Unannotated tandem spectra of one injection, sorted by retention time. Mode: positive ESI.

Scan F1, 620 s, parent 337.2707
{"mz_array": [81.0645, 123.1145, 151.0834, 151.1369, 171.1136, 313.2016, 331.2119, 335.2615, 335.2977, 337.2690],
 "intensity_array": [4, 3, 4, 2, 2, 3, 4, 2, 5, 100]}

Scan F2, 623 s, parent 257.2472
{"mz_array": [79.0506, 83.0850, 85.0971, 89.0600, 95.0813, 145.1256, 149.1303, 150.1320, 167.1454, 257.2484],
 "intensity_array": [9, 8, 13, 12, 16, 16, 11, 8, 11, 100]}

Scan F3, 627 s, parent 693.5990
{"mz_array": [348.2768, 351.2877, 352.2929, 363.2964, 365.3004, 366.3060, 367.2599, 367.3139, 563.9240, 691.5126],
 "intensity_array": [3, 100, 19, 6, 61, 9, 3, 4, 5, 4]}

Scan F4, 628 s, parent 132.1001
{"mz_array": [86.0932, 88.9984, 90.0522, 115.9645, 121.9664, 122.0217, 123.9649, 127.9468, 132.0992],
 "intensity_array": [100, 6, 4, 4, 8, 5, 4, 5, 80]}

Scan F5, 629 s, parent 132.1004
{"mz_array": [86.0923, 87.0969, 97.0056, 98.0035, 110.0153, 115.9635, 121.9632, 132.1001],
 "intensity_array": [87, 3, 5, 5, 3, 4, 14, 100]}

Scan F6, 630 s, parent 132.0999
{"mz_array": [86.0930, 87.0936, 89.9852, 97.0061, 100.9986, 105.0402, 106.8593, 109.0158, 121.9667, 132.0998],
 "intensity_array": [55, 6, 4, 3, 5, 3, 5, 3, 9, 100]}

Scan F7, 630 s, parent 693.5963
{"mz_array": [351.2876, 352.2889, 353.2916, 363.2871, 364.2895, 365.3040, 366.3051, 690.4913, 691.5109],
 "intensity_array": [100, 19, 6, 22, 3, 24, 4, 2, 5]}

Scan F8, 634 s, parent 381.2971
{"mz_array": [185.1320, 187.0036, 211.0791, 221.0860, 338.3395, 339.1895, 357.1917, 359.1882, 379.2787, 381.2990],
 "intensity_array": [3, 4, 4, 6, 5, 7, 7, 4, 42, 100]}

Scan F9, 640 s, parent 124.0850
{"mz_array": [78.0322, 80.0458, 83.0563, 115.9627, 124.0842],
 "intensity_array": [2, 9, 3, 5, 100]}

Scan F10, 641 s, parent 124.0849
{"mz_array": [78.0319, 84.9546, 88.0222, 124.0846],
 "intensity_array": [3, 3, 4, 100]}

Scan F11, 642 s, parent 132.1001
{"mz_array": [85.9691, 86.0927, 115.9582, 121.9643, 122.9699, 132.1015],
 "intensity_array": [5, 78, 4, 11, 2, 100]}

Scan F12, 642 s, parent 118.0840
{"mz_array": [94.9396, 100.0708, 118.0840],
 "intensity_array": [4, 4, 100]}

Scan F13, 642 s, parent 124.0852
{"mz_array": [83.0563, 84.0403, 95.0566, 115.9638, 124.0844],
 "intensity_array": [3, 3, 3, 3, 100]}

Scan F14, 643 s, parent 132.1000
{"mz_array": [82.0500, 86.0927, 87.0935, 97.0055, 106.0109, 111.0183, 121.0210, 121.9674, 122.9657, 132.0997],
 "intensity_array": [4, 88, 9, 4, 5, 5, 5, 13, 7, 100]}

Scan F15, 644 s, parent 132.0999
{"mz_array": [86.0926, 87.0888, 92.9482, 97.0066, 120.0240, 121.9603, 122.0401, 123.9602, 132.1003],
 "intensity_array": [73, 4, 3, 10, 6, 9, 3, 8, 100]}

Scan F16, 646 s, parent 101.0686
{"mz_array": [76.9264, 79.0158, 98.0063, 101.0682],
 "intensity_array": [8, 11, 10, 100]}

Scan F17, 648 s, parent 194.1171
{"mz_array": [109.0727, 120.0814, 134.9717, 135.0430, 149.0929, 149.1345, 150.1021, 153.1365, 171.9545, 194.1152],
 "intensity_array": [6, 7, 4, 27, 3, 6, 5, 7, 7, 100]}

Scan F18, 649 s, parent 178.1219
{"mz_array": [91.0523, 119.0459, 120.0499, 162.0568, 178.1204],
 "intensity_array": [9, 8, 11, 7, 100]}

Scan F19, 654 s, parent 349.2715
{"mz_array": [90.9735, 95.0839, 109.0960, 147.1122, 233.1509, 269.0934, 290.1072, 291.2476, 300.7834, 349.2708],
 "intensity_array": [11, 11, 11, 13, 11, 11, 11, 12, 14, 100]}

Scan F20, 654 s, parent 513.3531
{"mz_array": [85.0242, 123.0393, 183.2111, 235.1711, 262.1563, 335.3064, 424.3846, 510.4519, 511.3256, 513.3586],
 "intensity_array": [6, 7, 6, 6, 9, 8, 8, 18, 17, 100]}

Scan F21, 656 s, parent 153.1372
{"mz_array": [130.9466, 142.9604, 153.1376],
 "intensity_array": [19, 10, 100]}

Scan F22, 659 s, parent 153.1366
{"mz_array": [78.0459, 110.0699, 111.0521, 111.0896, 113.1024, 124.0839, 127.0721, 130.9570, 153.1347],
 "intensity_array": [13, 11, 9, 11, 7, 11, 8, 9, 100]}

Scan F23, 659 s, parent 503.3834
{"mz_array": [109.0924, 149.1326, 261.2332, 283.0975, 322.2586, 483.3805, 489.0891, 501.3043, 501.3553, 503.3797],
 "intensity_array": [3, 4, 4, 3, 3, 4, 3, 3, 13, 100]}

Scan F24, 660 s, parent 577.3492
{"mz_array": [144.0620, 204.0802, 277.2177, 557.4619, 558.4512, 559.4820, 574.4503, 575.3885, 575.4692, 577.3520],
 "intensity_array": [3, 4, 7, 11, 3, 6, 3, 7, 11, 100]}

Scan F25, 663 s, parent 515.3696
{"mz_array": [131.0489, 135.0300, 329.1730, 405.3087, 477.2864, 478.3967, 505.6582, 513.3530, 513.8564, 515.3729],
 "intensity_array": [4, 5, 5, 5, 7, 6, 4, 49, 4, 100]}

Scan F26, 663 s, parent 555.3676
{"mz_array": [147.1177, 157.1013, 167.1091, 191.1079, 197.0803, 199.0833, 518.4820, 539.4392, 552.3541, 553.3904],
 "intensity_array": [20, 22, 21, 19, 100, 20, 19, 24, 18, 35]}

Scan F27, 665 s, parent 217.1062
{"mz_array": [118.9667, 121.0747, 128.0422, 133.9291, 153.9341, 195.0193, 217.1049],
 "intensity_array": [7, 7, 10, 9, 12, 11, 100]}

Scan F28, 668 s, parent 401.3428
{"mz_array": [106.0611, 130.1413, 151.0949, 187.1437, 239.1411, 253.2046, 298.6916, 383.3277, 399.2876, 401.3477],
 "intensity_array": [11, 13, 12, 11, 13, 11, 11, 12, 19, 100]}

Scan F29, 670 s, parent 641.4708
{"mz_array": [150.1397, 331.2539, 339.2980, 623.4525, 638.4568, 638.5164, 639.4108, 639.4597, 639.5266, 641.4726],
 "intensity_array": [10, 10, 12, 10, 17, 23, 15, 42, 39, 100]}

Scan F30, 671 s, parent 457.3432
{"mz_array": [84.0829, 132.1040, 240.2639, 298.2573, 299.2433, 340.2906, 354.3404, 455.3107, 455.3560, 457.3457],
 "intensity_array": [9, 9, 16, 48, 9, 12, 23, 17, 17, 100]}

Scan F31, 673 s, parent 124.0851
{"mz_array": [83.0539, 116.9650, 118.9902, 124.0850],
 "intensity_array": [3, 2, 5, 100]}

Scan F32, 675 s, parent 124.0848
{"mz_array": [115.9624, 117.9713, 124.0848],
 "intensity_array": [4, 1, 100]}

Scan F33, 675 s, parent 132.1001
{"mz_array": [86.0940, 90.0531, 100.0088, 107.0079, 115.9628, 120.0276, 121.9646, 123.9634, 132.1003],
 "intensity_array": [100, 4, 6, 5, 4, 6, 13, 4, 78]}

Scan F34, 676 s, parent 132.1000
{"mz_array": [79.9942, 86.0946, 100.9886, 115.9616, 121.9624, 132.0994],
 "intensity_array": [5, 88, 5, 10, 16, 100]}

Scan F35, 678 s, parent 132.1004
{"mz_array": [86.0933, 87.0961, 92.9994, 101.0079, 106.0174, 109.0172, 121.9633, 132.1004],
 "intensity_array": [69, 4, 4, 4, 4, 7, 14, 100]}

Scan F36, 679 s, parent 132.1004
{"mz_array": [86.0936, 111.0218, 115.9624, 121.9631, 122.9704, 123.9592, 132.1008],
 "intensity_array": [100, 4, 4, 10, 4, 3, 83]}

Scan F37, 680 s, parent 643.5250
{"mz_array": [263.1604, 264.2621, 339.2935, 370.2258, 529.4167, 588.4111, 640.4683, 640.5307, 641.4743, 643.5225],
 "intensity_array": [3, 3, 3, 2, 3, 2, 7, 7, 87, 100]}

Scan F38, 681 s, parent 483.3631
{"mz_array": [140.0636, 172.0777, 282.2764, 300.2907, 324.2682, 325.2723, 328.3197, 480.3844, 481.3271, 483.3591],
 "intensity_array": [10, 19, 17, 17, 16, 6, 7, 7, 7, 100]}

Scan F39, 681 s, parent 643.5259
{"mz_array": [248.1299, 264.2685, 265.2547, 307.2604, 347.2514, 361.2680, 640.4844, 640.5339, 641.4761, 643.5206],
 "intensity_array": [3, 6, 4, 3, 4, 5, 5, 14, 100, 91]}

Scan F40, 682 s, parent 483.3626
{"mz_array": [172.0744, 228.2293, 266.2793, 282.2830, 300.2880, 310.3254, 324.2722, 481.2636, 481.3735, 483.3604],
 "intensity_array": [7, 12, 9, 13, 23, 9, 16, 9, 17, 100]}

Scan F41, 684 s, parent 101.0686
{"mz_array": [88.9978, 98.0062, 101.0682],
 "intensity_array": [21, 21, 100]}

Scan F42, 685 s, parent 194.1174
{"mz_array": [134.9783, 135.0434, 136.0478, 169.9574, 176.0806, 189.1277, 194.1189],
 "intensity_array": [12, 27, 6, 5, 6, 6, 100]}

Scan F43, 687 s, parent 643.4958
{"mz_array": [111.1137, 264.2715, 339.2892, 475.2242, 623.4769, 628.5952, 640.4651, 640.5339, 641.4738, 643.4957],
 "intensity_array": [6, 12, 7, 6, 8, 7, 16, 9, 100, 84]}

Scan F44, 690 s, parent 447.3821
{"mz_array": [163.0797, 165.1671, 177.0921, 187.0334, 188.0365, 359.0290, 388.3733, 411.3532, 429.3751, 447.3850],
 "intensity_array": [18, 19, 15, 25, 13, 14, 12, 18, 59, 100]}

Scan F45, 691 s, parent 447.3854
{"mz_array": [151.0744, 165.0905, 187.0373, 218.9423, 317.2455, 427.0236, 429.3703, 430.3876, 445.3689, 447.3862],
 "intensity_array": [14, 22, 94, 19, 18, 14, 51, 15, 14, 100]}

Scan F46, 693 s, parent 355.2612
{"mz_array": [79.0484, 123.1166, 138.1339, 174.9880, 257.0985, 260.2813, 335.2718, 339.2202, 341.9798, 350.7062],
 "intensity_array": [50, 100, 48, 67, 56, 44, 52, 65, 65, 62]}

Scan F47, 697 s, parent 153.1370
{"mz_array": [152.0800, 152.1203, 153.0654, 153.1026, 153.1373, 153.1845],
 "intensity_array": [13, 11, 31, 16, 100, 4]}

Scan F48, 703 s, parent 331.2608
{"mz_array": [81.0660, 87.0406, 90.9304, 91.0526, 109.1007, 141.0916, 183.0352, 216.8724, 289.1505, 331.2621],
 "intensity_array": [4, 4, 4, 5, 4, 6, 4, 4, 6, 100]}

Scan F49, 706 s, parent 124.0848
{"mz_array": [123.0518, 123.0912, 123.9639, 124.0384, 124.0851],
 "intensity_array": [1, 11, 6, 13, 100]}

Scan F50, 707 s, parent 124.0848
{"mz_array": [115.9627, 124.0849],
 "intensity_array": [1, 100]}

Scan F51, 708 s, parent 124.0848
{"mz_array": [107.0609, 115.9350, 124.0838],
 "intensity_array": [1, 1, 100]}

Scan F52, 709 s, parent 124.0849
{"mz_array": [80.0461, 83.0570, 84.0410, 85.0584, 107.0622, 115.9567, 116.9718, 120.8384, 124.0852],
 "intensity_array": [1, 1, 1, 1, 1, 1, 1, 1, 100]}

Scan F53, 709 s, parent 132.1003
{"mz_array": [86.0941, 87.0957, 97.0068, 106.0120, 112.0167, 115.9710, 120.0238, 121.0265, 121.9631, 132.1003],
 "intensity_array": [100, 8, 5, 6, 4, 6, 4, 4, 23, 96]}

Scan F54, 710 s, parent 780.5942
{"mz_array": [119.0865, 124.9986, 184.0722, 389.3075, 390.3080, 392.2831, 480.2866, 639.5621, 724.5015, 780.5870],
 "intensity_array": [2, 5, 100, 10, 3, 3, 3, 4, 2, 14]}

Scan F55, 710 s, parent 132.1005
{"mz_array": [86.0927, 106.0127, 113.0181, 120.0247, 121.9636, 123.9613, 132.0981],
 "intensity_array": [75, 6, 5, 4, 26, 6, 100]}

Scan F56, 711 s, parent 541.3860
{"mz_array": [170.1529, 191.1010, 234.1257, 290.1843, 301.2950, 317.2097, 523.4355, 538.4846, 539.3782, 541.3858],
 "intensity_array": [6, 8, 7, 14, 6, 6, 6, 6, 10, 100]}

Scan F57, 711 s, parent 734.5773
{"mz_array": [184.0720, 264.2697, 282.2793, 300.2888, 536.5034, 554.5126, 555.5182, 572.5272, 573.5278, 734.5690],
 "intensity_array": [76, 13, 34, 15, 15, 41, 14, 100, 35, 41]}

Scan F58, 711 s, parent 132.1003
{"mz_array": [86.0927, 87.0977, 88.0012, 100.0097, 111.0176, 115.9642, 121.9638, 123.9671, 126.1407, 132.1001],
 "intensity_array": [100, 7, 7, 6, 13, 8, 6, 11, 9, 65]}

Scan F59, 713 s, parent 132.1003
{"mz_array": [86.0928, 87.0952, 87.9997, 97.0079, 115.9598, 121.9630, 123.9626, 132.0997],
 "intensity_array": [63, 7, 4, 3, 6, 29, 2, 100]}

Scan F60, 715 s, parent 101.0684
{"mz_array": [88.9981, 98.0057, 101.0683],
 "intensity_array": [14, 6, 100]}

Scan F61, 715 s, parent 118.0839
{"mz_array": [76.9276, 94.9420, 118.0842],
 "intensity_array": [11, 3, 100]}

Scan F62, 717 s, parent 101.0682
{"mz_array": [88.9958, 101.0678],
 "intensity_array": [15, 100]}

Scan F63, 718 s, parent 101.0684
{"mz_array": [89.0805, 101.0678],
 "intensity_array": [8, 100]}

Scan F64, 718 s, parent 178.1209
{"mz_array": [119.0474, 122.0431, 137.0775, 146.0301, 162.0639, 178.1207],
 "intensity_array": [5, 6, 9, 8, 5, 100]}

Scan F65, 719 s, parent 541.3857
{"mz_array": [191.1015, 205.0837, 233.1130, 234.0896, 290.1819, 291.1931, 300.2889, 525.4615, 538.4141, 541.3858],
 "intensity_array": [13, 9, 7, 9, 12, 11, 10, 6, 8, 100]}

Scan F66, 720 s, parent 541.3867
{"mz_array": [121.1013, 165.0961, 259.1639, 264.2692, 283.2801, 290.1862, 300.2997, 538.3394, 538.3971, 541.3860],
 "intensity_array": [6, 6, 7, 6, 7, 19, 7, 8, 7, 100]}

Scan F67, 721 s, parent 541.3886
{"mz_array": [133.1043, 180.0793, 191.1076, 219.0947, 282.2784, 300.2837, 506.4175, 538.4124, 539.3970, 541.3842],
 "intensity_array": [4, 6, 4, 6, 5, 6, 4, 4, 7, 100]}

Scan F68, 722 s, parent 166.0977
{"mz_array": [108.0440, 118.9674, 124.0849, 131.0562, 147.0907, 149.0263, 150.0580, 150.0837, 163.0886, 166.0984],
 "intensity_array": [9, 9, 30, 10, 8, 8, 8, 10, 8, 100]}

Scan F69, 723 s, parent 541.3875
{"mz_array": [191.1044, 219.1006, 503.4044, 538.3372, 538.3890, 538.4106, 538.5015, 539.3979, 539.4495, 541.3873],
 "intensity_array": [6, 8, 5, 5, 6, 8, 4, 7, 5, 100]}

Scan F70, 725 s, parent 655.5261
{"mz_array": [173.1268, 217.0452, 300.2896, 335.2573, 346.2480, 365.3191, 641.4966, 653.4528, 653.5088, 655.5250],
 "intensity_array": [4, 3, 4, 4, 3, 3, 4, 6, 8, 100]}

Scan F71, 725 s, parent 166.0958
{"mz_array": [83.0586, 96.0240, 120.0778, 124.0831, 125.0710, 125.0858, 126.0711, 135.9739, 149.0600, 166.0969],
 "intensity_array": [9, 9, 17, 36, 11, 12, 12, 9, 18, 100]}

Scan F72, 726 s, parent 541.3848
{"mz_array": [219.0985, 275.1996, 290.1856, 339.0609, 402.3571, 415.3455, 520.4977, 538.3364, 538.3754, 541.3869],
 "intensity_array": [6, 7, 7, 8, 7, 9, 8, 11, 7, 100]}

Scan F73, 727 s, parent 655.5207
{"mz_array": [101.0684, 149.1322, 247.1690, 268.3072, 279.2398, 307.2581, 309.2917, 357.2785, 653.4951, 655.5226],
 "intensity_array": [4, 3, 8, 4, 5, 7, 4, 3, 12, 100]}

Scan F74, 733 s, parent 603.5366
{"mz_array": [83.0828, 105.0648, 279.2288, 307.2643, 419.3828, 585.4941, 600.4681, 601.4376, 601.4852, 603.5366],
 "intensity_array": [9, 9, 9, 12, 9, 23, 14, 17, 27, 100]}

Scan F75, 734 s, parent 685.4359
{"mz_array": [117.0880, 175.1300, 184.0720, 233.1704, 250.2513, 264.2669, 291.2139, 665.4468, 683.4930, 685.4381],
 "intensity_array": [4, 3, 5, 1, 2, 1, 1, 1, 2, 100]}

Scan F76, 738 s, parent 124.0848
{"mz_array": [83.0570, 105.9506, 124.0846],
 "intensity_array": [1, 1, 100]}

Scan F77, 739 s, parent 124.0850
{"mz_array": [97.0725, 124.0844],
 "intensity_array": [1, 100]}

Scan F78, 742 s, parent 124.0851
{"mz_array": [83.0557, 107.0590, 124.0856],
 "intensity_array": [1, 1, 100]}

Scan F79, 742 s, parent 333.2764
{"mz_array": [86.0979, 91.0514, 113.1293, 224.1120, 248.1019, 255.8925, 321.7190, 331.1422, 331.2258, 333.2746],
 "intensity_array": [5, 11, 7, 4, 5, 4, 4, 3, 4, 100]}

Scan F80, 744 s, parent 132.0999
{"mz_array": [86.0932, 87.0979, 100.0089, 112.0153, 121.9636, 132.1007],
 "intensity_array": [100, 36, 10, 12, 15, 88]}

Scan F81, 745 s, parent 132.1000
{"mz_array": [86.0933, 88.0023, 111.0197, 115.9621, 121.9635, 132.1005],
 "intensity_array": [100, 7, 7, 4, 48, 78]}

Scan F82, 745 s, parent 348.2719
{"mz_array": [79.0484, 81.0647, 106.0634, 107.0654, 134.0827, 185.1352, 281.1800, 311.2061, 329.3058, 336.7044],
 "intensity_array": [14, 11, 100, 11, 11, 15, 11, 11, 11, 11]}

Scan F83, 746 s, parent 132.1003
{"mz_array": [86.0935, 87.0990, 103.9510, 106.0057, 120.0240, 121.9629, 122.9686, 123.9614, 132.1010],
 "intensity_array": [100, 6, 3, 5, 3, 56, 3, 22, 44]}

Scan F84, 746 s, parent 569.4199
{"mz_array": [164.9218, 189.1256, 191.1068, 262.1486, 282.2793, 290.1836, 300.2879, 567.3967, 567.4952, 569.4163],
 "intensity_array": [8, 5, 12, 5, 7, 9, 8, 7, 5, 100]}

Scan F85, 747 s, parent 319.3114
{"mz_array": [122.0825, 123.0857, 156.9903, 277.2687, 301.1175, 304.2899, 312.9387, 319.3119],
 "intensity_array": [7, 4, 4, 3, 4, 3, 4, 100]}

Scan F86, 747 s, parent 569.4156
{"mz_array": [156.8387, 219.1256, 273.1306, 278.2191, 282.2744, 290.1814, 300.2952, 567.3928, 567.4759, 569.4161],
 "intensity_array": [5, 6, 5, 5, 10, 6, 5, 5, 9, 100]}

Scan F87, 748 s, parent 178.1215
{"mz_array": [136.1049, 136.9194, 137.0931, 173.9480, 178.1202],
 "intensity_array": [10, 5, 10, 10, 100]}

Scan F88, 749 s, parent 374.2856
{"mz_array": [85.0984, 94.0707, 106.0332, 106.0635, 231.0659, 244.1008, 332.1733, 333.2687, 336.1705, 372.1116],
 "intensity_array": [14, 9, 16, 100, 10, 15, 10, 10, 10, 17]}

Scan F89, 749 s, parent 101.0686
{"mz_array": [91.5041, 101.0692],
 "intensity_array": [8, 100]}

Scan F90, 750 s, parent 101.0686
{"mz_array": [98.0079, 101.0679],
 "intensity_array": [10, 100]}

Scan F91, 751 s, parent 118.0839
{"mz_array": [116.9694, 117.9559, 117.9839, 118.0845, 118.1610],
 "intensity_array": [9, 7, 10, 100, 7]}

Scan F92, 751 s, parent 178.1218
{"mz_array": [92.0523, 119.0442, 121.0944, 160.0839, 161.1000, 178.1201],
 "intensity_array": [6, 21, 5, 7, 5, 100]}

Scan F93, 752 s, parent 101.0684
{"mz_array": [100.0037, 100.0778, 100.1095, 101.0680],
 "intensity_array": [7, 12, 5, 100]}

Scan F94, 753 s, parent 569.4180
{"mz_array": [138.0606, 164.9215, 190.1242, 191.1073, 262.1529, 290.1852, 291.1878, 397.3545, 567.4256, 569.4182],
 "intensity_array": [2, 3, 3, 6, 3, 5, 3, 3, 3, 100]}

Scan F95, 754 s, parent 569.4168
{"mz_array": [164.9192, 191.1025, 233.1216, 262.1526, 290.1804, 566.3879, 566.5493, 567.4023, 567.4445, 569.4169],
 "intensity_array": [6, 6, 3, 3, 3, 2, 2, 6, 4, 100]}

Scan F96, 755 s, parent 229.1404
{"mz_array": [83.0566, 85.0964, 98.0610, 130.0809, 176.1544, 181.9768, 215.1210, 229.1418],
 "intensity_array": [10, 8, 13, 11, 11, 6, 6, 100]}

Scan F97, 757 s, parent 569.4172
{"mz_array": [175.1332, 187.1413, 191.1062, 249.1858, 290.1791, 303.8425, 371.1186, 425.3876, 567.4116, 569.4171],
 "intensity_array": [2, 3, 5, 3, 6, 3, 3, 3, 4, 100]}

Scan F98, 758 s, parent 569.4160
{"mz_array": [106.0613, 138.0623, 180.0705, 200.8999, 262.1541, 290.1887, 566.5600, 567.4712, 567.5421, 569.4160],
 "intensity_array": [4, 3, 3, 4, 3, 3, 4, 5, 3, 100]}

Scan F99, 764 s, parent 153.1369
{"mz_array": [109.0750, 110.0681, 112.1206, 115.9590, 124.0709, 126.0661, 153.1367],
 "intensity_array": [4, 6, 6, 3, 4, 3, 100]}

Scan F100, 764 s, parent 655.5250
{"mz_array": [181.0462, 214.1334, 347.2606, 419.3474, 616.7925, 617.5446, 652.4974, 653.4509, 653.5109, 655.5287],
 "intensity_array": [4, 3, 4, 4, 4, 4, 17, 7, 29, 100]}

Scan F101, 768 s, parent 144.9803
{"mz_array": [121.9638, 123.9626, 131.9594, 133.9577, 144.9802],
 "intensity_array": [100, 11, 23, 4, 82]}

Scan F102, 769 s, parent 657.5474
{"mz_array": [97.1005, 273.2078, 289.1830, 353.2599, 653.5024, 654.4296, 654.4905, 654.5244, 654.5781, 655.5244],
 "intensity_array": [4, 5, 4, 4, 7, 9, 21, 17, 5, 100]}

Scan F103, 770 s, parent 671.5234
{"mz_array": [125.9951, 194.1249, 207.1405, 364.2651, 650.6041, 668.4924, 668.6309, 669.4341, 669.4991, 671.5251],
 "intensity_array": [3, 3, 4, 5, 4, 9, 4, 6, 44, 100]}

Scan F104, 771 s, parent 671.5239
{"mz_array": [99.0761, 123.1175, 224.1350, 254.2886, 347.2638, 667.5038, 668.4810, 669.4080, 669.5040, 671.5204],
 "intensity_array": [4, 3, 3, 4, 3, 4, 7, 3, 45, 100]}

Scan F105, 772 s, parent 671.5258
{"mz_array": [235.1717, 263.1574, 347.2568, 364.2600, 375.2491, 668.4931, 668.5639, 669.4321, 669.5074, 671.5230],
 "intensity_array": [3, 11, 4, 4, 3, 3, 3, 5, 51, 100]}

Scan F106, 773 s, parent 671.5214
{"mz_array": [282.2777, 347.2471, 364.2618, 371.2509, 496.4298, 668.4988, 668.6298, 669.5085, 669.9634, 671.5208],
 "intensity_array": [2, 4, 8, 3, 3, 7, 4, 35, 4, 100]}

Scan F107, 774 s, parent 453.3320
{"mz_array": [155.0135, 187.0339, 188.0371, 255.0748, 287.1785, 305.6999, 388.2900, 450.2656, 450.7478, 453.3373],
 "intensity_array": [12, 71, 26, 5, 6, 8, 7, 5, 5, 100]}

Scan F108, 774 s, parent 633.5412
{"mz_array": [264.2723, 271.2199, 323.2555, 364.2587, 612.5051, 630.5111, 631.4968, 631.5268, 631.5899, 633.5419],
 "intensity_array": [7, 5, 9, 5, 9, 26, 17, 21, 6, 100]}

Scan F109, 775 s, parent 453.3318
{"mz_array": [127.0111, 136.0731, 161.1301, 183.0407, 187.0341, 189.0220, 205.0500, 377.2000, 451.3515, 453.3338],
 "intensity_array": [6, 5, 5, 6, 100, 5, 6, 6, 5, 92]}

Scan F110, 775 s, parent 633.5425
{"mz_array": [119.0850, 271.2276, 323.2534, 613.5108, 616.6001, 629.5104, 630.5137, 631.4872, 631.5297, 633.5427],
 "intensity_array": [5, 6, 8, 6, 5, 6, 18, 12, 21, 100]}

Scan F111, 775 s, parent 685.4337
{"mz_array": [83.0822, 87.0382, 265.2536, 648.4534, 681.5161, 682.4099, 682.5475, 683.4368, 683.5516, 685.4344],
 "intensity_array": [9, 7, 10, 8, 8, 7, 21, 11, 34, 100]}

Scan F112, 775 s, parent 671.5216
{"mz_array": [175.1458, 219.1433, 263.1576, 323.2581, 347.2565, 650.6098, 668.4827, 668.5280, 669.5067, 671.5208],
 "intensity_array": [2, 4, 6, 2, 7, 2, 2, 3, 28, 100]}

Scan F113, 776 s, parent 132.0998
{"mz_array": [86.0934, 112.0158, 121.0239, 121.9327, 121.9647, 123.9629, 132.1016],
 "intensity_array": [41, 9, 8, 6, 100, 24, 52]}

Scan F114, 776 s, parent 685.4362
{"mz_array": [166.1278, 362.2717, 413.2404, 563.7597, 651.5037, 681.5362, 682.4726, 682.5284, 683.5425, 685.4369],
 "intensity_array": [5, 5, 10, 5, 4, 5, 6, 9, 22, 100]}

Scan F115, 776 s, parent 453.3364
{"mz_array": [187.0343, 188.0385, 244.2041, 299.0260, 327.0691, 409.3322, 423.2066, 437.3436, 450.3564, 451.2575],
 "intensity_array": [100, 13, 7, 7, 10, 8, 9, 8, 12, 7]}

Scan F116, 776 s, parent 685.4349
{"mz_array": [117.0889, 233.1751, 665.4614, 681.5349, 682.5255, 683.4131, 683.4568, 683.5184, 683.5579, 685.4355],
 "intensity_array": [8, 3, 2, 5, 4, 2, 7, 9, 9, 100]}

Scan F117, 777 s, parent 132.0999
{"mz_array": [86.0933, 87.0974, 111.0191, 115.9547, 117.9571, 121.9631, 122.9681, 123.9595, 128.9637, 132.0992],
 "intensity_array": [100, 24, 5, 11, 9, 83, 10, 6, 7, 67]}

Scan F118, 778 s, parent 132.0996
{"mz_array": [86.0928, 97.0074, 110.0129, 121.9631, 123.9595, 132.0999],
 "intensity_array": [93, 8, 11, 86, 29, 100]}

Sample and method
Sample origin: Mus musculus
Mass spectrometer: maXis
Genotype: Iga knockout
Method: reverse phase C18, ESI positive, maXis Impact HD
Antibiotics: none
Treatment: high-fat diet
Health: NASH, HCC, no IgA
Strain: C57Bl/6
Material: feces
Extract: ethanol-water (9:1)
Time: 11 months
Data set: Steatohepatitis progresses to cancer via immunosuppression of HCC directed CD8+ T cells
